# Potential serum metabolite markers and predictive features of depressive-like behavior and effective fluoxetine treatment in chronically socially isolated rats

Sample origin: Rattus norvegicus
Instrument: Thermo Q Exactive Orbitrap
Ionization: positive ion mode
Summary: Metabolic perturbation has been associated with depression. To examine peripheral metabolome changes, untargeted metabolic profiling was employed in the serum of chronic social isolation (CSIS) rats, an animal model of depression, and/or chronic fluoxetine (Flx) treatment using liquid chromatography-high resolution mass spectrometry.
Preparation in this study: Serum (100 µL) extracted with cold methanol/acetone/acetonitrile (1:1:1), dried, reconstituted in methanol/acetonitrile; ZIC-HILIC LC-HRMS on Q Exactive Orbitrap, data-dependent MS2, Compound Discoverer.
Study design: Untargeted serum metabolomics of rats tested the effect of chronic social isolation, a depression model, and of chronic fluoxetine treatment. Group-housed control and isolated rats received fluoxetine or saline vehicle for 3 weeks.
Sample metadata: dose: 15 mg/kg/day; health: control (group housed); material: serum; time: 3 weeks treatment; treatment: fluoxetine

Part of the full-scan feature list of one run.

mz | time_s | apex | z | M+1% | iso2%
299.970 | 1212 | 4.6e4 | - | - | -
222.085 | 1212 | 3.3e4 | - | - | -
112.112 | 1212 | 2.9e4 | - | - | -
269.959 | 1212 | 2.5e4 | - | - | -
132.102 | 1215 | 7.2e5 | - | - | -
220.934 | 1215 | 5.9e4 | - | - | -
225.029 | 1215 | 5.2e4 | - | - | -
340.996 | 1215 | 4.4e4 | - | - | -
207.989 | 1215 | 3.9e4 | - | - | -
323.930 | 1215 | 3.3e4 | - | - | -
184.003 | 1215 | 3.3e4 | - | - | -
181.039 | 1215 | 2.8e4 | - | - | -
102.034 | 1219 | 2.6e5 | - | - | -
239.148 | 1219 | 4.5e4 | - | - | -
125.981 | 1219 | 3.1e4 | - | - | -
81.520 | 1219 | 2.4e4 | - | - | -
103.123 | 1222 | 1.2e5 | - | - | -
252.126 | 1222 | 3.2e4 | - | - | -
111.039 | 1222 | 2.6e4 | - | - | -
201.073 | 1222 | 2.1e4 | - | - | -
216.084 | 1222 | 1.9e4 | - | - | -
118.122 | 1222 | 1.8e4 | - | - | -
124.082 | 1229 | 2.4e4 | - | - | -
172.058 | 1229 | 2.2e4 | - | - | -
167.106 | 1229 | 2.1e4 | - | - | -
237.999 | 1229 | 2.1e4 | - | - | -
875.195 | 1229 | 1.9e4 | - | - | -
362.180 | 1229 | 1.8e4 | - | - | -
144.982 | 1232 | 7.7e5 | - | - | -
114.066 | 1232 | 5.4e5 | - | - | -
60.045 | 1232 | 2.7e5 | - | - | -
61.029 | 1232 | 2.1e5 | - | - | -
220.088 | 1232 | 1.0e5 | - | - | -
189.073 | 1232 | 7.6e4 | - | - | -
413.265 | 1232 | 4.6e4 | - | - | -
209.138 | 1232 | 4.4e4 | - | - | -
264.960 | 1232 | 3.2e4 | - | - | -
394.300 | 1232 | 2.5e4 | - | - | -
96.057 | 1232 | 2.3e4 | - | - | -
172.133 | 1232 | 2.2e4 | - | - | -
